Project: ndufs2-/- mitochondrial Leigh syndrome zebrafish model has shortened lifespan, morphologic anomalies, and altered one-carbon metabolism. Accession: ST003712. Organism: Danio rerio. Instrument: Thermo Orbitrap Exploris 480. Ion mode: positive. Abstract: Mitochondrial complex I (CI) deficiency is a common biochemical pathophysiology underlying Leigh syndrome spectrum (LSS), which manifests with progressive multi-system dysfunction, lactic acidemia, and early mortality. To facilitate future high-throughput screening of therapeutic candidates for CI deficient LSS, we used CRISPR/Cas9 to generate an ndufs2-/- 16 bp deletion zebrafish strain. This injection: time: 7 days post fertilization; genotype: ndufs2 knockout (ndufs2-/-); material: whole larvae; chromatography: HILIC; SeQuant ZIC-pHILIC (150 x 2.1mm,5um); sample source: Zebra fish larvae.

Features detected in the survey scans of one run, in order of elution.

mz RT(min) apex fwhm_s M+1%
887.981 9.47 1.4e5 6 -
1133.283 9.47 1.3e5 10 -
768.034 9.49 1.3e6 9 19
649.023 9.49 2.7e5 23 -
115.219 9.49 2.6e5 10 -
643.928 9.49 2.4e5 12 -
629.078 9.49 2.3e5 19 -
961.578 9.49 2.0e5 10 -
571.013 9.49 1.4e5 14 -
169.134 9.49 9.0e4 36 -
741.009 9.49 8.9e4 9 -
184.063 9.52 6.7e5 16 -
529.958 9.52 3.7e5 14 -
591.984 9.52 2.7e5 22 -
670.993 9.52 2.5e5 20 -
221.018 9.52 2.2e5 19 -
1135.950 9.52 1.8e5 13 -
203.007 9.52 1.8e5 9 -
654.988 9.52 1.7e5 9 -
610.185 9.52 1.5e5 321 -
654.970 9.52 1.3e5 12 -
545.951 9.54 1.6e6 13 11
201.073 9.54 1.3e6 17 16
277.104 9.54 1.2e6 9 -
115.220 9.54 6.5e5 10 -
1074.917 9.54 5.0e5 10 48
112.778 9.54 4.4e5 7 -
1156.917 9.54 3.5e5 13 55
652.991 9.54 3.4e5 12 -
552.957 9.54 3.3e5 22 -
94.045 9.54 2.9e5 13 -
127.002 9.54 2.7e5 14 -
962.581 9.54 2.4e5 10 -
176.023 9.54 1.9e5 16 -
226.776 9.54 1.7e5 17 -
82.537 9.54 1.5e5 12 -
1135.687 9.54 9.9e4 9 -
140.002 9.57 1.8e6 19 -
547.000 9.57 1.6e6 14 17
1052.947 9.57 1.0e6 12 20
158.013 9.57 9.2e5 17 -
1076.951 9.57 8.8e5 10 44
1049.814 9.57 6.6e5 10 -
136.061 9.57 4.8e5 14 -
622.021 9.57 4.8e5 17 20
530.989 9.57 4.5e5 23 -
652.007 9.57 3.5e5 13 37
137.065 9.57 2.7e5 20 -
1047.956 9.57 2.5e5 7 105
133.080 9.57 2.3e5 13 -
601.953 9.57 2.1e5 16 -
532.968 9.57 2.1e5 10 -
737.996 9.57 2.0e5 9 -
136.112 9.57 1.6e5 73 -
1059.441 9.57 1.5e5 6 -
629.974 9.57 1.5e5 7 -
127.001 9.57 1.4e5 16 -
222.056 9.57 1.4e5 10 -
566.057 9.57 1.3e5 16 -
1037.473 9.57 1.3e5 10 -
218.985 9.57 1.0e5 17 -
114.092 9.57 8.9e4 24 -
545.960 9.59 1.3e6 24 11
199.040 9.59 1.3e6 17 -
410.027 9.59 1.1e6 14 12
532.974 9.59 1.1e6 14 26
588.015 9.59 6.2e5 14 -
633.996 9.59 5.3e5 13 40
348.071 9.59 4.9e5 22 -
160.046 9.59 4.7e5 16 -
553.953 9.59 4.4e5 20 -
525.031 9.59 4.1e5 16 -
604.988 9.59 3.9e5 13 -
547.984 9.59 3.6e5 13 -
1134.949 9.59 3.5e5 14 -
649.974 9.59 3.4e5 12 -
1117.977 9.59 3.2e5 10 51
232.083 9.59 2.8e5 13 -
589.995 9.59 2.4e5 14 -
592.969 9.59 2.3e5 12 -
224.089 9.59 2.1e5 16 -
217.050 9.59 2.1e5 17 -
206.078 9.59 1.8e5 16 -
1118.962 9.59 1.6e5 7 94
610.980 9.59 1.4e5 10 -
228.233 9.59 1.2e5 222 -
101.071 9.59 8.6e4 42 -
567.929 9.62 7.4e5 20 19
345.105 9.62 4.3e5 12 -
124.025 9.62 3.6e5 17 -
651.047 9.62 2.8e5 17 -
668.968 9.62 2.7e5 12 -
560.927 9.62 2.2e5 12 -
164.067 9.62 1.7e5 13 -
719.040 9.62 1.3e5 23 -
123.041 9.62 1.3e5 10 -
553.960 9.62 1.2e5 14 -
142.035 9.64 8.7e5 17 16
508.024 9.64 3.1e5 13 -
214.091 9.64 2.6e5 21 -
589.029 9.64 1.6e5 16 -
508.053 9.64 1.3e5 10 -
1080.922 9.64 1.2e5 10 -
531.990 9.64 1.1e5 24 -
961.829 9.66 9.0e5 17 -
1135.087 9.66 7.3e5 11 -
508.020 9.66 5.2e5 19 -
375.116 9.66 4.6e5 13 16
195.123 9.66 3.3e5 39 -
567.971 9.66 1.6e5 24 -
115.063 9.66 1.3e5 45 -
207.160 9.66 1.2e5 42 -
129.066 9.66 9.4e4 105 -
194.085 9.66 8.6e4 13 -
888.305 9.69 3.3e5 11 -
946.074 9.69 2.1e5 13 -
1074.927 9.69 1.5e5 9 -
961.912 9.71 6.9e5 16 -
99.055 9.71 1.6e5 340 -
1153.792 9.71 1.4e5 10 -
180.077 9.71 9.2e4 52 -
171.150 9.73 1.6e6 24 -
90.091 9.73 7.6e5 31 -
1049.632 9.73 6.2e5 17 -
1031.898 9.73 5.5e5 23 -
507.994 9.73 4.7e5 6 -
243.073 9.73 4.4e5 7 -
270.149 9.73 4.1e5 20 -
945.823 9.73 2.3e5 21 -
290.099 9.73 2.2e5 24 -
340.082 9.73 2.0e5 10 -
781.020 9.73 1.1e5 6 -
375.225 9.73 1.1e5 11 -
249.072 9.73 1.0e5 7 -
806.571 9.73 8.4e4 24 -
239.107 9.73 8.1e4 29 -
132.102 9.76 1.7e6 23 -
1031.807 9.76 6.3e5 27 -
210.080 9.76 4.6e5 52 -
1031.442 9.76 4.3e5 14 -
1135.187 9.76 4.1e5 16 -
887.996 9.76 2.5e5 20 -
124.087 9.76 1.5e5 92 -
192.051 9.76 1.4e5 7 -
1032.262 9.76 1.3e5 11 -
987.138 9.76 1.3e5 11 -
1009.107 9.76 1.1e5 9 -
1120.158 9.78 1.2e6 11 34
307.084 9.78 1.1e6 11 26
962.163 9.78 8.5e5 17 -
1142.126 9.78 6.8e5 11 48
268.133 9.78 5.5e5 29 -
230.141 9.78 1.0e5 66 -
1048.902 9.78 9.7e4 13 -
155.082 9.78 9.3e4 166 -
82.676 9.78 9.0e4 7 -
202.065 9.78 8.0e4 21 -
170.097 9.78 7.6e4 106 -
235.028 9.78 7.6e4 6 -
86.097 9.81 1.1e6 33 -
262.051 9.81 4.4e5 19 -
635.130 9.81 3.4e5 13 23
502.123 9.81 2.7e5 13 -
888.382 9.81 2.1e5 19 -
408.108 9.81 2.1e5 11 -
652.120 9.81 1.6e5 13 -
277.140 9.81 1.6e5 16 -
518.096 9.81 1.3e5 11 -
766.066 9.81 1.3e5 13 -
538.128 9.81 1.3e5 11 -
481.138 9.81 1.2e5 7 -
311.056 9.81 1.1e5 11 -
148.080 9.81 1.1e5 23 -
1164.108 9.81 9.6e4 13 -
355.075 9.81 8.5e4 7 -
149.064 9.81 7.8e4 33 -
484.118 9.83 6.2e5 11 18
887.919 9.83 2.5e5 16 -
399.145 9.83 1.5e5 17 -
651.107 9.83 1.2e5 9 -
1031.259 9.83 9.2e4 17 -
386.132 9.83 7.7e4 9 -
423.119 9.83 7.5e4 7 -
100.112 9.85 9.8e5 63 -
238.039 9.88 1.6e6 10 6
651.116 9.88 7.6e5 13 -
181.109 9.88 2.5e5 33 -
133.080 9.88 1.9e5 14 -
174.128 9.88 1.8e5 341 -
653.113 9.88 9.1e4 11 -
194.103 9.88 8.9e4 63 -
377.131 9.88 8.6e4 20 -
269.137 9.88 8.1e4 19 -
669.080 9.88 7.5e4 13 -
104.071 9.90 1.8e6 53 -
265.112 9.90 7.4e5 23 13
1031.715 9.90 6.6e5 24 -
316.115 9.90 1.6e5 9 -
945.656 9.90 1.5e5 7 75
200.184 9.90 8.9e4 135 -
133.069 9.90 8.2e4 30 -
175.072 9.90 7.9e4 19 -
280.097 9.90 7.8e4 135 -
315.081 9.92 1.7e6 17 10
89.071 9.92 7.9e5 133 -
136.097 9.92 3.3e5 17 -
657.124 9.92 2.9e5 14 26
403.133 9.92 2.6e5 22 -
110.071 9.92 2.2e5 29 -
331.055 9.92 2.1e5 20 -
945.739 9.92 1.8e5 21 -
556.139 9.92 1.7e5 13 -
250.052 9.92 1.6e5 16 -
333.170 9.92 1.6e5 17 -
673.098 9.92 1.6e5 16 -
888.459 9.92 1.2e5 13 -
281.100 9.92 1.1e5 27 -
837.056 9.92 1.1e5 17 -
331.154 9.92 1.0e5 20 -
101.116 9.92 8.4e4 24 -
112.087 9.92 8.1e4 16 -
140.986 9.92 7.7e4 22 -
404.026 9.95 3.0e5 13 -
590.091 9.95 2.6e5 11 17
567.942 9.95 2.4e5 24 -
888.228 9.95 2.0e5 20 -
945.572 9.95 1.1e5 13 186
573.938 9.95 1.1e5 11 -
195.123 9.97 2.9e5 32 -
136.062 10.00 1.5e6 37 -
551.968 10.00 3.5e5 17 -
589.911 10.00 1.3e5 24 -
158.922 10.00 1.1e5 10 -
573.950 10.00 1.0e5 10 -
589.953 10.00 9.4e4 20 -
1153.793 10.00 8.8e4 9 -
650.899 10.00 8.5e4 80 -
1032.353 10.00 7.8e4 14 -
180.904 10.00 7.8e4 7 -
147.077 10.02 1.6e6 9 -
277.104 10.02 4.2e5 9 -
142.948 10.02 1.6e5 11 -
259.093 10.02 1.5e5 9 -
671.915 10.02 9.9e4 24 -
589.924 10.02 8.6e4 9 -
945.991 10.04 1.5e5 14 -
230.965 10.04 1.1e5 9 -
246.939 10.04 9.8e4 7 -
868.141 10.04 8.9e4 12 -
715.967 10.04 8.7e4 10 -
104.107 10.07 1.4e6 37 -
367.095 10.07 3.4e5 68 -
176.140 10.07 2.5e5 30 -
132.102 10.09 1.5e6 16 -
90.055 10.09 1.4e6 46 -
180.895 10.09 1.1e5 7 -
164.921 10.09 1.0e5 20 -
665.909 10.12 1.1e5 13 -
285.070 10.12 1.0e5 22 -
649.923 10.12 1.0e5 13 -
328.932 10.12 8.2e4 10 -
263.088 10.14 1.0e6 24 8
208.983 10.14 2.8e5 10 -
294.836 10.14 2.4e5 13 -
327.081 10.14 1.7e5 10 -
343.055 10.14 1.5e5 9 -
414.786 10.14 1.2e5 13 -
711.128 10.14 8.7e4 7 -
382.838 10.14 7.7e4 14 -
224.957 10.14 7.5e4 7 -
627.941 10.16 7.5e5 12 14
305.099 10.16 6.9e5 10 12
142.939 10.16 5.8e5 16 -
278.863 10.16 4.9e5 16 -
158.913 10.16 4.9e5 13 -
187.001 10.16 3.9e5 9 -
245.077 10.16 2.3e5 10 -
174.887 10.16 2.2e5 13 -
214.091 10.16 1.3e5 35 -
220.916 10.16 8.6e4 10 -
164.009 10.16 8.5e4 22 -
1058.356 10.16 8.1e4 14 -
202.998 10.16 7.6e4 10 -
224.042 10.19 4.3e5 10 -
249.072 10.19 2.6e5 9 -
257.933 10.19 1.5e5 10 -
144.982 10.19 1.3e5 46 -
137.983 10.19 1.2e5 9 -
252.978 10.19 1.1e5 6 -
133.028 10.19 1.0e5 6 -
450.890 10.19 8.9e4 9 -
176.962 10.19 8.8e4 6 -
429.013 10.19 8.3e4 13 -
215.081 10.21 2.5e5 13 -
277.011 10.21 1.6e5 9 -
221.008 10.21 9.3e4 14 -
601.113 10.21 7.8e4 9 -
262.889 10.24 3.6e5 16 -
314.967 10.24 2.8e5 9 -
298.993 10.24 2.8e5 10 -
562.200 10.24 2.2e5 13 -
152.057 10.24 1.7e5 55 -
466.015 10.24 1.1e5 14 -
509.265 10.24 8.1e4 17 -
619.124 10.24 7.7e4 9 -
444.033 10.26 1.2e6 14 11
355.020 10.26 9.3e5 10 8
606.086 10.26 9.3e5 12 19
628.068 10.26 1.8e5 12 -
377.002 10.26 1.6e5 9 -
398.812 10.26 1.5e5 13 -
250.988 10.26 1.0e5 29 -
217.082 10.26 9.6e4 83 -
330.941 10.26 8.5e4 9 -
434.916 10.26 8.4e4 7 -
159.113 10.29 1.4e5 197 -
160.061 10.31 3.0e5 27 -
945.739 10.31 1.5e5 16 -
313.065 10.31 1.5e5 10 -
235.093 10.31 1.5e5 26 -
1032.263 10.31 1.1e5 11 -
144.066 10.31 1.0e5 165 -
148.080 10.31 8.2e4 31 -
547.973 10.33 1.8e6 6 -
291.083 10.33 2.8e5 10 -
262.051 10.33 1.3e5 19 -
302.064 10.33 1.3e5 10 -
161.129 10.36 3.5e5 14 -
206.651 10.36 2.1e5 19 -
265.112 10.36 1.9e5 34 -
381.151 10.36 1.7e5 14 -
329.039 10.36 1.4e5 11 -
307.020 10.36 1.3e5 10 -
177.087 10.36 9.6e4 27 -
180.087 10.36 9.3e4 27 -
114.055 10.36 8.1e4 75 -
165.051 10.38 1.0e6 24 -
181.029 10.38 5.1e5 24 -
275.025 10.38 2.9e5 11 -
1154.394 10.38 2.2e5 7 -
256.031 10.38 1.8e5 13 -
252.973 10.38 1.7e5 19 -
169.050 10.38 1.5e5 10 -
267.027 10.38 1.4e5 10 -
285.038 10.38 1.2e5 9 -
626.905 10.38 1.2e5 17 -
722.001 10.38 1.1e5 11 -
485.974 10.38 8.9e4 10 -
331.154 10.38 8.1e4 30 -
132.102 10.40 1.4e6 30 -
698.973 10.40 5.4e5 10 21
315.068 10.40 5.4e5 11 11
274.041 10.40 3.6e5 11 -
201.072 10.40 3.3e5 29 -
140.002 10.40 2.8e5 27 -
142.035 10.40 2.0e5 19 -
167.049 10.40 1.8e5 20 -
215.017 10.40 1.8e5 9 -
158.097 10.40 1.7e5 339 -
563.950 10.40 1.6e5 13 -
407.032 10.40 1.6e5 9 -
292.052 10.40 1.3e5 11 -
1012.898 10.40 1.2e5 10 -
854.125 10.40 1.2e5 14 -
297.007 10.40 1.1e5 11 -
946.073 10.40 1.1e5 23 -
1013.942 10.40 1.1e5 11 -
991.974 10.40 1.0e5 13 -
97.028 10.40 1.0e5 16 -
230.991 10.40 8.2e4 10 -
124.025 10.40 8.2e4 29 -
506.959 10.43 1.8e6 14 -
183.062 10.43 1.2e6 27 7
524.957 10.43 1.1e6 13 12
528.928 10.43 4.8e5 16 14
565.983 10.43 3.9e5 13 -
990.916 10.43 3.4e5 10 27
968.947 10.43 2.9e5 10 20
236.999 10.43 2.5e5 17 -
199.039 10.43 2.3e5 26 -
720.956 10.43 1.8e5 11 -
316.052 10.43 1.7e5 11 -
184.063 10.43 1.6e5 26 -
131.118 10.43 1.5e5 21 -
372.949 10.43 1.3e5 13 -
297.057 10.43 1.2e5 11 -
990.929 10.43 1.1e5 10 -
569.955 10.43 7.6e4 13 -
258.111 10.43 7.5e4 23 -
522.933 10.45 6.6e5 14 10
528.941 10.45 4.4e5 16 -
523.973 10.45 3.7e5 23 15
544.902 10.45 2.0e5 14 -
604.923 10.45 1.9e5 14 -
158.013 10.45 1.7e5 27 -
166.052 10.45 1.5e5 24 -
961.662 10.45 1.0e5 16 -
566.897 10.45 1.0e5 17 -
160.046 10.45 9.2e4 20 -
1154.796 10.45 7.7e4 7 -
